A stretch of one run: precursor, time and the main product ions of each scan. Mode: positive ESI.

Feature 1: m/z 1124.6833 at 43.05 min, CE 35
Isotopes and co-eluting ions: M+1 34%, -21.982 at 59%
1065.776	100
1066.670	98
1106.633	28
1105.633	21
994.596	8
995.606	7
1096.696	5
1038.673	4
1037.846	4
1095.615	3
864.578	2
1067.632	2
898.619	2
863.609	2

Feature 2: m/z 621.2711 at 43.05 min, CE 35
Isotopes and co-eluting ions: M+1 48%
561.215	100
593.247	26
589.274	11
562.237	10
533.326	5
594.348	3
529.166	2
487.336	2

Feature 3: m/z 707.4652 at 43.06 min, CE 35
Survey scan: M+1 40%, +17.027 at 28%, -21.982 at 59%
595.456	100
613.430	4
521.469	3
577.453	3
609.376	2

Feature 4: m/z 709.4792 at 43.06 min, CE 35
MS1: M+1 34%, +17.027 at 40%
597.477	100
596.394	7
691.532	4
579.464	3
611.406	3

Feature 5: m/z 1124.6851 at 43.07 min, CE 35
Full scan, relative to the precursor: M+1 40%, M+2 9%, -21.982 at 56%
1066.661	100
1065.698	73
1106.652	25
1105.714	19
995.661	7
994.600	6
1096.755	4
1038.593	4
1095.738	3
1037.648	2

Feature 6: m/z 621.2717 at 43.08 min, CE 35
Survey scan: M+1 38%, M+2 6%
561.307	100
593.304	28
562.338	11
589.257	9
533.276	5
594.310	3
529.169	2

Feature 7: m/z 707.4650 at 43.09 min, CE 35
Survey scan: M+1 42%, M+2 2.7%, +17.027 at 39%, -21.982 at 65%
595.529	100
613.467	6
521.404	4
559.563	3
577.499	3
539.385	2
317.298	2

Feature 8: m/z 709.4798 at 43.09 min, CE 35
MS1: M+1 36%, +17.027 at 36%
597.395	100
691.377	3
561.543	2

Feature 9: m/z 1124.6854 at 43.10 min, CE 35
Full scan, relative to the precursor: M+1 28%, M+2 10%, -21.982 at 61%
1066.646	100
1065.667	63
1106.632	27
1105.608	13
995.585	8
1096.739	4
994.556	4
1037.593	3
1038.613	3
1095.698	2
1067.655	2

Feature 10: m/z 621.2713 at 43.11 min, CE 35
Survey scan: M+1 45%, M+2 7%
561.300	100
593.296	29
562.306	10
589.357	9
533.301	5
594.452	3

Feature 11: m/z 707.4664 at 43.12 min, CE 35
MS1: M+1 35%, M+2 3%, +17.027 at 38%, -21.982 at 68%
595.429	100
613.575	5
521.398	3
609.341	3
559.612	3
539.480	3
689.378	2

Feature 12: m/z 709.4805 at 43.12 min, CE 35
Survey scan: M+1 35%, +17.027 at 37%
597.432	100
691.380	2

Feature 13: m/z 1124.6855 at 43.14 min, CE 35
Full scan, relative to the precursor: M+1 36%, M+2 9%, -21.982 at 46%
1066.615	100
1065.615	98
1106.625	25
1105.664	24
995.715	8
994.556	7
1095.605	4
1038.619	3
1037.687	3
1096.565	3
863.475	2
864.595	2
898.549	2

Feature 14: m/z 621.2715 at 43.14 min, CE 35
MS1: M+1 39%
561.335	100
593.354	27
562.266	13
589.237	10
533.306	6
594.393	4
529.228	2

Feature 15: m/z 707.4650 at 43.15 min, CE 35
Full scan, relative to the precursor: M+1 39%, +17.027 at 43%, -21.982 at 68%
595.467	100
613.532	7
577.533	3
539.334	3
689.480	3

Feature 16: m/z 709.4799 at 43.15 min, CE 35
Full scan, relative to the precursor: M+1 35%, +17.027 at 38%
597.445	100
691.530	3
579.440	2

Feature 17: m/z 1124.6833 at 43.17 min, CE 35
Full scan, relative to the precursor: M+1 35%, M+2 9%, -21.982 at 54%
1065.664	100
1066.642	90
1106.664	24
1105.641	23
994.585	8
995.581	7
1095.641	4
1037.655	4
1038.669	3
1096.588	3
863.502	3

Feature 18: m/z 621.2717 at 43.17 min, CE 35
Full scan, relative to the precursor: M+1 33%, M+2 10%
561.266	100
593.249	29
562.270	13
589.335	11
533.305	6
594.403	4

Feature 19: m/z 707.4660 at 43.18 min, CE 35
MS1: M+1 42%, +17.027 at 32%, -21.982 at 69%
595.500	100
613.630	10
689.381	5
521.602	5
577.487	3
675.615	3

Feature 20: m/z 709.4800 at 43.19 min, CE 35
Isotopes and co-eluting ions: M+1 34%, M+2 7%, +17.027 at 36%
597.478	100
596.659	10
691.432	3
579.595	2
611.374	2

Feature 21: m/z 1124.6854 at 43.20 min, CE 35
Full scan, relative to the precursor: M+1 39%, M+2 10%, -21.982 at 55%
1066.624	100
1065.640	50
1106.567	25
1105.570	10
995.601	7
994.623	5
1038.654	4
1096.598	4

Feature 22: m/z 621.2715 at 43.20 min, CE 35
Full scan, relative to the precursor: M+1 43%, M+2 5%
561.244	100
593.297	28
562.259	11
589.255	10
594.401	5
533.339	5
529.204	2
487.219	2

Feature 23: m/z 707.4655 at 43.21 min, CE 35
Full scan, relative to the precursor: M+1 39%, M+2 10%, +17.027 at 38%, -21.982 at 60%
595.439	100
689.432	4
613.707	4
317.294	3

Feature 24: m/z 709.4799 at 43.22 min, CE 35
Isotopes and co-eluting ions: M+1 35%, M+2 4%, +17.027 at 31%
597.459	100
611.492	4
691.463	3
579.575	3
596.348	3

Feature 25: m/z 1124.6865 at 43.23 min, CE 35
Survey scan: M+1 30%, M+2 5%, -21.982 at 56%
1066.628	100
1065.643	69
1106.609	26
1105.650	15
995.620	6
994.619	6
1096.729	4
1038.685	4
1095.732	3
864.535	2
1037.651	2
863.574	2

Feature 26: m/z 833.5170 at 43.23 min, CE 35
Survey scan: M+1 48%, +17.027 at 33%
573.384	100
809.650	74
814.522	62
703.120	42
815.436	41
801.779	37
812.571	32
759.073	26
810.480	26
702.362	23
778.073	22
759.888	21
673.040	19
592.157	18
551.038	17
696.613	14
605.486	14
590.296	14
553.682	13
577.190	13
555.174	13
521.402	12

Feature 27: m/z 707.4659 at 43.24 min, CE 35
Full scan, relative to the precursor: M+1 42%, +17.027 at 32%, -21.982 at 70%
595.536	100
521.555	4
613.447	4
317.238	2
577.470	2
539.670	2

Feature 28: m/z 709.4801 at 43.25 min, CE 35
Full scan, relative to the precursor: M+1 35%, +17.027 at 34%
597.606	100
596.920	17
691.474	5
611.492	2
579.605	2

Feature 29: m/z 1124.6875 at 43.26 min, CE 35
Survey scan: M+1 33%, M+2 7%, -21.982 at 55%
1066.622	100
1065.625	51
1106.609	24
1105.652	11
995.630	7
1038.807	4
994.603	4
1096.653	3
1067.740	2

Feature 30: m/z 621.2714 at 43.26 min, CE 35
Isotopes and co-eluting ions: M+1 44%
561.232	100
593.269	27
589.213	10
562.340	10
533.304	5
594.321	3
529.191	2

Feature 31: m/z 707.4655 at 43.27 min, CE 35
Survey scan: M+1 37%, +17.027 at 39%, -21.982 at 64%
595.441	100
577.422	4
613.573	3
317.275	3
521.416	3
689.428	3

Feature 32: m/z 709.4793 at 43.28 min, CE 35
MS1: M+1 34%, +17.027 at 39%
597.546	100
596.369	10
611.477	3
317.323	2
691.053	2

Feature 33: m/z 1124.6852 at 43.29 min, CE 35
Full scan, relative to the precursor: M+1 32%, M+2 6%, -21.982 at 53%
1065.643	100
1066.631	88
1106.604	24
1105.601	22
994.564	8
995.669	5
1095.614	4
1037.750	4
1096.609	3
1038.692	3
863.558	2

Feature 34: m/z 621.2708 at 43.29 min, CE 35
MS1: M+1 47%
561.326	100
593.286	27
562.419	10
589.215	10
533.247	5
594.332	3
529.305	2

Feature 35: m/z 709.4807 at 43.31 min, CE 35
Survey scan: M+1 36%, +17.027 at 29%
597.443	100
579.478	3
611.438	2

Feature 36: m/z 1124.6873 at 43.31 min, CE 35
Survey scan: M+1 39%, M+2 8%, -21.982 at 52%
1066.614	100
1065.630	60
1106.656	22
1105.732	16
995.664	7
994.534	5
1038.583	4
1096.617	3
1037.555	2
864.519	2
1095.637	2

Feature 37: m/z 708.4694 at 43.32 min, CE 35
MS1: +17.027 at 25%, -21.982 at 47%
596.586	100
595.966	53
690.585	6
610.441	6
614.436	5
538.460	4
499.346	4
522.652	4
428.395	3
518.668	3
398.440	3
396.676	2
279.928	2
681.525	2
242.177	2
394.093	2
537.659	2
613.371	2
413.149	2

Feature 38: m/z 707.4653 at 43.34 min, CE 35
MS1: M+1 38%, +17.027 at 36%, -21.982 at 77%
595.483	100
613.651	6
521.477	4
317.323	3
689.149	2
559.595	2

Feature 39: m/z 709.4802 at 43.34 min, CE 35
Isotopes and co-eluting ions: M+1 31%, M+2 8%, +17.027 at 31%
597.671	100
597.031	52
579.612	4
691.490	3
317.381	2
690.758	2
611.526	2

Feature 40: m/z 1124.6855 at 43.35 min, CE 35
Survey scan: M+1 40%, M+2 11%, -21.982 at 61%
1066.614	100
1065.613	60
1106.637	25
1105.631	14
995.590	8
994.546	5
1096.670	4
1038.627	4
1037.746	3
1067.527	2
1095.625	2

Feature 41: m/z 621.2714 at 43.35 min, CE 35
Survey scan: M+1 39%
561.290	100
593.318	28
562.253	11
589.226	9
533.309	4
594.391	3
487.324	2

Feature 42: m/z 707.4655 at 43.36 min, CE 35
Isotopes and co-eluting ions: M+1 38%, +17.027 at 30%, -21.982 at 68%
595.451	100
613.386	12
609.487	6
539.358	6
689.225	6
675.591	4
521.464	3
397.459	3
369.227	3
577.655	3
499.463	3
429.268	3
559.427	2
469.518	2
457.049	2
379.440	2

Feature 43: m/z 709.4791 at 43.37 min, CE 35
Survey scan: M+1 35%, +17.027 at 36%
597.458	100
611.469	3
595.881	3

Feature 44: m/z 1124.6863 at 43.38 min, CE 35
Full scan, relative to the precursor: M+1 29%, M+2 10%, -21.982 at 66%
1066.629	100
1065.657	70
1106.628	27
1105.661	15
995.572	6
994.593	6
1096.719	4
1038.655	3
1037.730	3
1095.580	2
864.666	2
863.409	2

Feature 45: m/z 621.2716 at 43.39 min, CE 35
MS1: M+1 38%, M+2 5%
561.339	100
593.284	29
589.433	8
533.262	5
562.372	3
487.283	2
529.205	2

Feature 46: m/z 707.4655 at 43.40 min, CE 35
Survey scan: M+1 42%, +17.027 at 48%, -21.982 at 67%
595.451	100
613.615	6
689.405	3
521.507	3

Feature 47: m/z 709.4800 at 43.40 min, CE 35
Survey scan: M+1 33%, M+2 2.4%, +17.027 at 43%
597.534	100
596.882	18
579.241	3
691.470	3
611.408	2

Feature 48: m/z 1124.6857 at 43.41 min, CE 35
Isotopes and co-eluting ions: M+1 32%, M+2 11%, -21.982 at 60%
1066.622	100
1065.617	97
1106.581	27
1105.609	21
995.657	8
994.572	7
1095.620	4
1038.660	3
1037.638	3
1096.709	3
864.498	2

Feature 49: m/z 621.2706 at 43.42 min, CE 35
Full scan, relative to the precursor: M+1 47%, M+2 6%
561.265	100
593.303	31
562.335	11
589.224	11
533.302	5
529.116	3
594.429	3
487.290	2

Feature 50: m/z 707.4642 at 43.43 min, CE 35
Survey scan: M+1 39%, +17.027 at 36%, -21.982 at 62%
595.530	100
613.588	4
689.406	3
521.535	2

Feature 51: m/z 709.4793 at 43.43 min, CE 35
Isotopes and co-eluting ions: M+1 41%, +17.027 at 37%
597.584	100
596.679	25
691.263	11
611.257	5
505.416	3
453.145	2
578.966	2
579.629	2
487.394	2

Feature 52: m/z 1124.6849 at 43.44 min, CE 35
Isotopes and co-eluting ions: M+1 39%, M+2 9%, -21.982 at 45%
1066.604	100
1065.628	69
1106.606	26
1105.643	13
995.590	7
994.629	6
1096.676	4
1038.648	4
1095.615	3
1037.618	2

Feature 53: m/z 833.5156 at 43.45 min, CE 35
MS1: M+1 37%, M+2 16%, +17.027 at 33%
809.795	100
573.484	48
810.527	46
808.846	31
751.422	24
572.419	17
796.429	16
554.755	14
708.971	13
653.209	11
580.277	10
800.753	10
680.605	10
737.437	9
754.378	8
820.781	8
706.049	7
759.332	7
591.643	7
577.028	6
814.768	6
493.355	6

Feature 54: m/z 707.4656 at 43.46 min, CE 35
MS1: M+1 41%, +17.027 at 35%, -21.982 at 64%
595.461	100
521.511	4
613.631	3
577.491	3
539.504	3

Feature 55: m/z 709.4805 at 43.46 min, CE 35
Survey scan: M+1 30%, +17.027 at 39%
597.532	100
596.882	24
691.281	8
611.450	3
579.647	2

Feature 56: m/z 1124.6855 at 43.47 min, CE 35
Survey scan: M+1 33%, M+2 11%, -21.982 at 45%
1066.627	100
1065.719	66
1106.630	25
1105.604	13
995.570	7
994.643	5
1038.615	4
1096.738	3
864.537	2
1095.641	2
1037.678	2

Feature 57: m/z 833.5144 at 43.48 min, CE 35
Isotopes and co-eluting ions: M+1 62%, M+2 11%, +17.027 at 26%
810.192	100
573.285	98
809.001	45
758.849	36
577.111	35
789.396	31
816.173	30
702.859	28
814.437	23
815.289	22
555.265	20
750.274	20
759.700	19
317.344	19
819.103	18
588.627	13
589.689	13
686.402	12
705.500	11
731.328	10
817.957	10
321.141	9

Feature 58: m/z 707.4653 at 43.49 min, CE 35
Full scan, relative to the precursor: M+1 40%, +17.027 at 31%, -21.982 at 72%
595.483	100
613.443	5
689.312	3
317.242	2

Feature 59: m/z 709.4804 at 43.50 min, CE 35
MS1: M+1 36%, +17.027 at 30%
597.591	100
596.819	7
691.385	4
523.559	2
579.662	2
541.447	2
611.374	2

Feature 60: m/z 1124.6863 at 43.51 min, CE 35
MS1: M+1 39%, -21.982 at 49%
1066.606	100
1065.655	75
1106.629	26
1105.632	18
995.657	7
994.582	6
1038.691	4
1096.690	4
1037.653	4
1095.617	3
1067.479	2
863.567	2
899.547	2

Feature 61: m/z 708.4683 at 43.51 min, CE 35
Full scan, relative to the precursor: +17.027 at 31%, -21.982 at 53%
596.534	100
595.439	46
613.674	8
614.541	7
690.117	7
522.376	7
610.479	6
521.551	6
676.448	5
578.487	4
675.581	3
559.655	3
567.662	3
437.256	3
443.265	3
539.327	3
304.219	3
354.370	2
540.482	2

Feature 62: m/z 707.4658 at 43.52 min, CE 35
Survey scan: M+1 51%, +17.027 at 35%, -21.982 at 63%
595.522	100
613.453	4
521.518	3
577.547	3

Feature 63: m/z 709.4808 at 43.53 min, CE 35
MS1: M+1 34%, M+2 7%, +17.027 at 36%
597.600	100
596.918	14
595.971	9
611.406	9
691.395	7
629.584	4
523.477	3
522.349	3
500.201	2

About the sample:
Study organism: Brassica oleracea var. capitata
Acquired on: LTQ-FT (Thermo Fisher Scientific)
Run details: cultivar: Kinkei201gou; tissue: leaf; organism: Brassica oleracea var. capitata
Data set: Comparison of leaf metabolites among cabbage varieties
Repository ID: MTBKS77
